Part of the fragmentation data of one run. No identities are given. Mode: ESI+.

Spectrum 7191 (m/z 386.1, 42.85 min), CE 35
368.3 | 100 / 342.2 | 75 / 327.2 | 50 / 181.0 | 29 / 371.3 | 27 / 183.0 | 26 / 345.3 | 16 / 182.0 | 15 / 341.2 | 15 / 167.1 | 14 / 165.0 | 14 / 150.9 | 11 / 248.3 | 11 / 308.2 | 10 / 313.6 | 9 / 372.2 | 9 / 224.3 | 8 / 257.3 | 8 / 222.1 | 8 / 193.1 | 8 / 286.1 | 7 / 309.0 | 7 / 328.1 | 7 / 358.0 | 7 / 323.1 | 7 / 282.3 | 6 / 321.1 | 6 / 297.0 | 6

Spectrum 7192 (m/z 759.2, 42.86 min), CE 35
391.1 | 100 / 287.0 | 3 / 574.2 | 3

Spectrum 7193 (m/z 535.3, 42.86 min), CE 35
517.2 | 100 / 211.1 | 48 / 396.2 | 43 / 373.1 | 33 / 499.5 | 29 / 287.1 | 25 / 526.3 | 23 / 489.3 | 21 / 514.8 | 20 / 193.2 | 17 / 378.4 | 17 / 491.2 | 16 / 455.2 | 16 / 475.2 | 13 / 398.5 | 13 / 501.1 | 11 / 373.7 | 11 / 413.8 | 9 / 397.4 | 7 / 297.4 | 7 / 381.5 | 7 / 313.4 | 7 / 395.1 | 6 / 343.2 | 6 / 178.0 | 5 / 368.0 | 5 / 460.3 | 5 / 348.2 | 5

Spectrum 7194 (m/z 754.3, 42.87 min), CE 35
578.4 | 100 / 721.5 | 100 / 569.5 | 71 / 592.4 | 61 / 297.3 | 50 / 591.1 | 45 / 668.1 | 42 / 735.1 | 40 / 669.0 | 39 / 692.0 | 28 / 718.0 | 25 / 294.2 | 23 / 330.0 | 23 / 511.4 | 23 / 705.4 | 19 / 697.8 | 19 / 367.3 | 17 / 651.2 | 17 / 310.5 | 16 / 463.1 | 15 / 539.4 | 14 / 525.1 | 13 / 688.5 | 13 / 736.2 | 13 / 674.7 | 11 / 380.3 | 11 / 529.5 | 10 / 506.3 | 9

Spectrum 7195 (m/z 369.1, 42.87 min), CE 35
177.0 | 100 / 179.0 | 79 / 178.0 | 54 / 144.9 | 6 / 328.2 | 5 / 326.1 | 5 / 353.3 | 4 / 146.0 | 3 / 303.1 | 3

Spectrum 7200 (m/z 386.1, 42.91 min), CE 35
368.0 | 100 / 377.3 | 50 / 181.0 | 48 / 368.9 | 48 / 342.3 | 39 / 295.7 | 36 / 166.8 | 28 / 183.0 | 23 / 357.1 | 18 / 224.1 | 17 / 190.1 | 17 / 327.4 | 17 / 135.0 | 16 / 341.3 | 16 / 346.2 | 14 / 340.3 | 14 / 371.2 | 13 / 321.7 | 11 / 195.9 | 11 / 362.2 | 11 / 182.3 | 10 / 353.1 | 7 / 308.2 | 6 / 246.8 | 6 / 326.2 | 6 / 343.1 | 6 / 163.9 | 6 / 177.1 | 6

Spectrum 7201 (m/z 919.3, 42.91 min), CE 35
287.1 | 100

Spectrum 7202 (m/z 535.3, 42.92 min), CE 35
396.2 | 100 / 517.3 | 75 / 211.1 | 54 / 370.1 | 25 / 350.2 | 22 / 287.1 | 22 / 390.9 | 18 / 398.2 | 17 / 301.2 | 16 / 491.2 | 16 / 451.0 | 16 / 526.5 | 15 / 282.5 | 15 / 412.3 | 14 / 175.3 | 14 / 284.5 | 13 / 394.1 | 13 / 337.9 | 13 / 518.1 | 12 / 525.6 | 12 / 177.2 | 11 / 241.4 | 11 / 342.3 | 11 / 281.1 | 11 / 369.4 | 10 / 329.1 | 10 / 372.1 | 8 / 178.1 | 8

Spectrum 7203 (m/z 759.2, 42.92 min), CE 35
391.1 | 100 / 287.1 | 6

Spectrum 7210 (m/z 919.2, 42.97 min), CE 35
287.0 | 100

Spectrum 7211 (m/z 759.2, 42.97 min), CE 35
391.1 | 100 / 287.2 | 5 / 499.4 | 4 / 740.7 | 4 / 449.2 | 3

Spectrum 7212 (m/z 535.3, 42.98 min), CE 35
517.0 | 100 / 491.4 | 48 / 373.3 | 36 / 288.3 | 34 / 446.2 | 32 / 479.5 | 22 / 251.9 | 21 / 515.0 | 18 / 287.0 | 18 / 419.8 | 17 / 517.9 | 16 / 403.1 | 16 / 415.9 | 16 / 409.3 | 15 / 359.3 | 13 / 264.9 | 12 / 452.7 | 11 / 187.0 | 10 / 176.8 | 10 / 247.3 | 10 / 299.3 | 9 / 372.5 | 9 / 499.1 | 8 / 474.9 | 8 / 355.8 | 8 / 333.1 | 8 / 396.3 | 6 / 424.2 | 6

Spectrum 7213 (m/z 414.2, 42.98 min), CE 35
369.1 | 100 / 396.1 | 28 / 177.0 | 21 / 368.4 | 11 / 240.0 | 8 / 378.2 | 7

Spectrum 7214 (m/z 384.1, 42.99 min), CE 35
181.0 | 100 / 366.5 | 28 / 163.0 | 16 / 365.3 | 6

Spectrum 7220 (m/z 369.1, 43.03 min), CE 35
176.9 | 100 / 144.9 | 6

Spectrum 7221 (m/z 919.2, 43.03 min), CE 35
287.0 | 100

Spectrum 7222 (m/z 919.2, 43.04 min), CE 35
287.0 | 100 / 288.1 | 19

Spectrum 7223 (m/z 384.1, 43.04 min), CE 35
180.9 | 100 / 366.6 | 24 / 163.0 | 19 / 365.9 | 6

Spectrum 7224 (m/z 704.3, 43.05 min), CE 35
686.2 | 100

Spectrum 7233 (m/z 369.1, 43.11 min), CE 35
176.9 | 100 / 145.0 | 6 / 193.0 | 3

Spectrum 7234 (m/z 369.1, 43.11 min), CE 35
178.0 | 100 / 176.9 | 78 / 352.2 | 10 / 194.1 | 10 / 146.0 | 5 / 144.9 | 4 / 193.1 | 4

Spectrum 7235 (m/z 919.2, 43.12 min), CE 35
287.0 | 100 / 288.1 | 20

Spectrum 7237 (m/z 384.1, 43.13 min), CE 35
180.9 | 100 / 366.6 | 23 / 163.0 | 14 / 365.9 | 5

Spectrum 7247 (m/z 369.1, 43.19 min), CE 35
177.0 | 100 / 193.0 | 14 / 145.0 | 7 / 235.0 | 5 / 351.2 | 3

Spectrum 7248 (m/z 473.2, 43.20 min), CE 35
455.0 | 100 / 311.2 | 64 / 429.2 | 43 / 207.2 | 42 / 436.9 | 39 / 415.7 | 34 / 456.0 | 27 / 290.7 | 27 / 398.1 | 26 / 432.4 | 23 / 426.8 | 22 / 445.3 | 19 / 354.4 | 19 / 419.5 | 18 / 402.3 | 16 / 365.3 | 14 / 392.1 | 14 / 395.6 | 13 / 164.9 | 13 / 351.0 | 11 / 397.1 | 10 / 262.3 | 9 / 246.7 | 9 / 235.3 | 7 / 239.3 | 7 / 148.9 | 7 / 293.0 | 6 / 212.2 | 6

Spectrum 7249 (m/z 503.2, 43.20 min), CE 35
323.1 | 100 / 311.1 | 31 / 341.1 | 18 / 291.0 | 11 / 485.2 | 7 / 175.1 | 6 / 161.0 | 5 / 295.1 | 4 / 371.2 | 3 / 179.0 | 3

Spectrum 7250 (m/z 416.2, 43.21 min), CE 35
209.0 | 100 / 398.2 | 46 / 380.2 | 12 / 292.1 | 11 / 370.3 | 11 / 293.2 | 10 / 399.1 | 6 / 228.0 | 5 / 371.1 | 4 / 362.3 | 4 / 397.5 | 4 / 259.1 | 4 / 227.1 | 3 / 277.0 | 3

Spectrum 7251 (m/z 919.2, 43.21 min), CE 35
287.0 | 100 / 288.1 | 22

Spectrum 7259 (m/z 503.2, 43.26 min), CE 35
323.2 | 100 / 311.1 | 35 / 341.0 | 25 / 161.0 | 11 / 174.9 | 8 / 485.1 | 7 / 291.1 | 7 / 217.1 | 3

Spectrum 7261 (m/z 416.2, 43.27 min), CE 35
209.0 | 100 / 398.1 | 54 / 380.2 | 17 / 370.4 | 9 / 292.2 | 7 / 362.1 | 5 / 227.1 | 5 / 293.2 | 5 / 399.3 | 5 / 407.0 | 4 / 133.0 | 3 / 228.2 | 3 / 352.3 | 3

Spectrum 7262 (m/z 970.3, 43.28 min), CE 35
338.9 | 100 / 632.8 | 38 / 500.7 | 32 / 406.8 | 20 / 658.9 | 16 / 673.2 | 15 / 399.0 | 14 / 892.3 | 13 / 337.0 | 13 / 321.1 | 12 / 905.4 | 12 / 623.2 | 11 / 820.6 | 11 / 470.6 | 10 / 309.1 | 10 / 350.1 | 10 / 296.7 | 10 / 803.1 | 8 / 669.5 | 7 / 614.9 | 7 / 630.3 | 7 / 863.5 | 6 / 784.5 | 6 / 895.1 | 6 / 790.5 | 6 / 356.8 | 5 / 951.8 | 5 / 471.3 | 5

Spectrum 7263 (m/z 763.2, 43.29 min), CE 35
393.2 | 100 / 744.1 | 7 / 745.2 | 4

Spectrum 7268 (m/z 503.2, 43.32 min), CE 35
323.1 | 100 / 311.1 | 37 / 341.0 | 19 / 161.0 | 11 / 174.9 | 8 / 291.1 | 6 / 217.0 | 4 / 485.2 | 4

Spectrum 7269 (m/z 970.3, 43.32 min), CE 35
339.0 | 100 / 500.9 | 45 / 632.7 | 16 / 500.1 | 14 / 471.1 | 13 / 820.9 | 13 / 452.9 | 11 / 465.1 | 10 / 321.3 | 10 / 625.0 | 10 / 912.6 | 9 / 758.5 | 9 / 951.6 | 9 / 411.0 | 7 / 641.0 | 6 / 891.6 | 6 / 915.5 | 5 / 802.3 | 5 / 309.1 | 4 / 937.1 | 4 / 706.6 | 4 / 648.6 | 4 / 658.9 | 4 / 769.6 | 3 / 597.3 | 3 / 598.3 | 3

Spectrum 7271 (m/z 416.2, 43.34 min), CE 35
209.0 | 100 / 398.2 | 44 / 380.3 | 23 / 370.4 | 9 / 399.1 | 6 / 362.2 | 6 / 228.1 | 6 / 227.1 | 4 / 371.1 | 3

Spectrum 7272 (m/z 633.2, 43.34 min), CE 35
615.2 | 100 / 339.1 | 98 / 471.0 | 96 / 321.0 | 56 / 486.5 | 35 / 576.5 | 27 / 604.1 | 22 / 389.1 | 20 / 586.9 | 19 / 482.8 | 19 / 355.2 | 18 / 453.2 | 15 / 528.1 | 15 / 432.6 | 14 / 481.3 | 14 / 546.1 | 12 / 241.0 | 12 / 500.9 | 10 / 523.3 | 10 / 468.2 | 9 / 291.2 | 9 / 537.1 | 9 / 488.3 | 9 / 439.4 | 8 / 400.3 | 8 / 476.8 | 8 / 418.9 | 8 / 608.0 | 8

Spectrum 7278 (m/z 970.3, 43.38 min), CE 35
339.1 | 100 / 500.7 | 65 / 338.5 | 34 / 632.8 | 20 / 329.0 | 12 / 579.2 | 11 / 658.9 | 10 / 951.1 | 10 / 820.7 | 10 / 675.3 | 9 / 411.1 | 9 / 321.0 | 8 / 447.2 | 8 / 471.3 | 8 / 697.0 | 8 / 932.6 | 8 / 275.0 | 8 / 311.4 | 8 / 752.8 | 6 / 807.1 | 6 / 931.3 | 6 / 848.1 | 6 / 272.8 | 5 / 298.8 | 5 / 431.1 | 5 / 703.3 | 4 / 482.9 | 4 / 683.1 | 4

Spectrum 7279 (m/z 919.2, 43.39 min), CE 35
287.1 | 100

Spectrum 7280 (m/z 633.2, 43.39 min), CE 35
339.1 | 100 / 471.0 | 96 / 615.4 | 38 / 500.6 | 25 / 622.7 | 24 / 586.5 | 24 / 620.5 | 24 / 567.1 | 21 / 321.1 | 20 / 540.6 | 19 / 345.2 | 18 / 603.1 | 18 / 353.0 | 17 / 302.2 | 16 / 555.9 | 16 / 579.8 | 15 / 488.8 | 14 / 309.1 | 13 / 504.1 | 13 / 613.5 | 13 / 492.2 | 12 / 425.6 | 10 / 518.7 | 9 / 419.2 | 9 / 243.1 | 8 / 177.0 | 8 / 503.4 | 7 / 286.7 | 7

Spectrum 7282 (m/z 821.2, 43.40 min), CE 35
798.4 | 100 / 762.2 | 62 / 731.7 | 51 / 687.4 | 40 / 802.6 | 39 / 770.5 | 39 / 453.4 | 35 / 433.1 | 35 / 465.0 | 33 / 659.3 | 33 / 803.3 | 33 / 554.0 | 30 / 681.3 | 29 / 705.4 | 25 / 785.2 | 23 / 630.5 | 22 / 627.8 | 22 / 495.0 | 19 / 526.8 | 16 / 531.2 | 16 / 703.3 | 15 / 674.3 | 15 / 605.6 | 14 / 658.3 | 14 / 316.9 | 14 / 549.2 | 14 / 637.3 | 14 / 482.7 | 14

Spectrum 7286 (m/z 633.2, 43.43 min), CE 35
470.9 | 100 / 339.0 | 69 / 177.0 | 39 / 614.9 | 32 / 597.3 | 30 / 555.7 | 28 / 599.2 | 26 / 308.9 | 19 / 433.2 | 16 / 500.9 | 16 / 596.1 | 15 / 589.7 | 15 / 453.2 | 15 / 621.0 | 13 / 468.8 | 12 / 213.4 | 12 / 605.6 | 12 / 363.1 | 12 / 559.4 | 11 / 605.0 | 9 / 615.5 | 9 / 534.4 | 8 / 485.1 | 8 / 456.1 | 8 / 460.5 | 8 / 493.3 | 8 / 344.4 | 8 / 263.2 | 7

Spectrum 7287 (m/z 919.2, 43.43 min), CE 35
287.1 | 100

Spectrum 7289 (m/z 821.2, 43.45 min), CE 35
802.7 | 100 / 798.5 | 87 / 500.1 | 77 / 803.4 | 64 / 724.9 | 46 / 525.4 | 37 / 686.7 | 37 / 704.4 | 36 / 776.2 | 32 / 777.5 | 32 / 339.0 | 30 / 503.3 | 30 / 520.5 | 28 / 425.3 | 26 / 412.6 | 26 / 674.7 | 25 / 419.4 | 25 / 471.2 | 25 / 608.8 | 24 / 353.2 | 24 / 356.1 | 24 / 703.6 | 21 / 394.9 | 20 / 312.9 | 19 / 486.7 | 19 / 691.0 | 18 / 811.5 | 17 / 606.2 | 17

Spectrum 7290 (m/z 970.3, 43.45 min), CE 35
501.1 | 100 / 856.8 | 69 / 340.1 | 54 / 889.6 | 51 / 338.6 | 39 / 322.1 | 39 / 742.7 | 38 / 501.8 | 36 / 339.3 | 35 / 785.8 | 33 / 906.4 | 32 / 896.8 | 30 / 750.3 | 25 / 499.9 | 23 / 918.2 | 22 / 684.4 | 21 / 556.3 | 19 / 369.0 | 18 / 484.0 | 17 / 468.4 | 16 / 486.7 | 14 / 676.2 | 14 / 470.9 | 14 / 465.6 | 13 / 320.9 | 12 / 483.0 | 12 / 954.4 | 11 / 616.3 | 10

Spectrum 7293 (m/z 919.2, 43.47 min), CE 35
287.0 | 100

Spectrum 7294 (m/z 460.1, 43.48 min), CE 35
442.5 | 100 / 425.1 | 89 / 441.5 | 65 / 309.2 | 58 / 212.1 | 57 / 370.0 | 54 / 387.1 | 53 / 423.9 | 49 / 430.9 | 46 / 416.2 | 45 / 415.5 | 45 / 338.6 | 37 / 395.4 | 31 / 354.3 | 25 / 188.9 | 23 / 269.0 | 20 / 241.1 | 19 / 280.1 | 19 / 133.1 | 18 / 210.1 | 17 / 204.1 | 16 / 354.9 | 16 / 414.3 | 15 / 330.9 | 15 / 406.9 | 13 / 443.1 | 11 / 297.2 | 11 / 428.2 | 10

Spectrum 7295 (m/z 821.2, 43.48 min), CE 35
520.4 | 100 / 803.3 | 97 / 785.0 | 91 / 784.2 | 88 / 434.1 | 79 / 524.8 | 74 / 465.2 | 69 / 802.5 | 69 / 674.0 | 67 / 522.2 | 59 / 777.7 | 58 / 593.3 | 57 / 230.1 | 50 / 292.8 | 49 / 706.2 | 47 / 571.0 | 45 / 645.2 | 44 / 638.1 | 43 / 739.0 | 40 / 705.4 | 37 / 519.4 | 35 / 697.1 | 34 / 497.2 | 30 / 625.3 | 30 / 534.8 | 30 / 492.4 | 25 / 573.7 | 25 / 790.3 | 23

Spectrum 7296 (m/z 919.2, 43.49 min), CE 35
287.1 | 100 / 288.1 | 52 / 289.1 | 17

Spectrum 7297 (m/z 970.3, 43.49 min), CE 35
339.3 | 100 / 926.7 | 54 / 340.3 | 46 / 651.9 | 40 / 640.2 | 36 / 538.3 | 35 / 321.2 | 25 / 500.9 | 25 / 482.7 | 22 / 839.3 | 19 / 562.5 | 18 / 865.9 | 18 / 815.7 | 16 / 354.2 | 15 / 511.8 | 14 / 757.8 | 13 / 400.0 | 10 / 495.2 | 10 / 822.3 | 10 / 633.9 | 10 / 767.1 | 10 / 303.1 | 9 / 553.4 | 9 / 448.0 | 8 / 626.1 | 8 / 572.2 | 8 / 710.3 | 7 / 338.2 | 7

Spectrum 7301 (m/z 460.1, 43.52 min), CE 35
442.2 | 100 / 415.4 | 38 / 309.4 | 33 / 424.6 | 33 / 425.2 | 31 / 436.9 | 29 / 176.8 | 27 / 211.9 | 24 / 406.9 | 21 / 219.2 | 19 / 405.3 | 16 / 234.1 | 15 / 201.3 | 15 / 297.3 | 15 / 259.1 | 14 / 310.4 | 12 / 285.2 | 12 / 414.6 | 12 / 180.9 | 12 / 329.2 | 11 / 398.4 | 11 / 303.3 | 11 / 260.4 | 11 / 450.8 | 9 / 442.9 | 8 / 360.3 | 8 / 370.9 | 7 / 216.8 | 6

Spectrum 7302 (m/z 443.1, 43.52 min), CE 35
425.3 | 100 / 398.7 | 81 / 282.6 | 40 / 368.9 | 27 / 289.7 | 26 / 248.5 | 21 / 351.2 | 21 / 402.3 | 19 / 347.2 | 19 / 367.7 | 19 / 387.0 | 18 / 370.9 | 16 / 329.3 | 14 / 400.0 | 14 / 169.9 | 10 / 415.3 | 9 / 385.3 | 9 / 411.3 | 9 / 259.4 | 9 / 408.1 | 8 / 381.3 | 8 / 216.3 | 8 / 212.2 | 8 / 443.4 | 8 / 210.8 | 7 / 416.3 | 7 / 321.1 | 6 / 177.1 | 6

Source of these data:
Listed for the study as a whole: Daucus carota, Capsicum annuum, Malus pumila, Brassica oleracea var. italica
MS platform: LTQ-FT (Thermo Fisher Scientific)
This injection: organism: Daucus carota; isolate: KDRI2022_SE62_KP004; tissue: root
Data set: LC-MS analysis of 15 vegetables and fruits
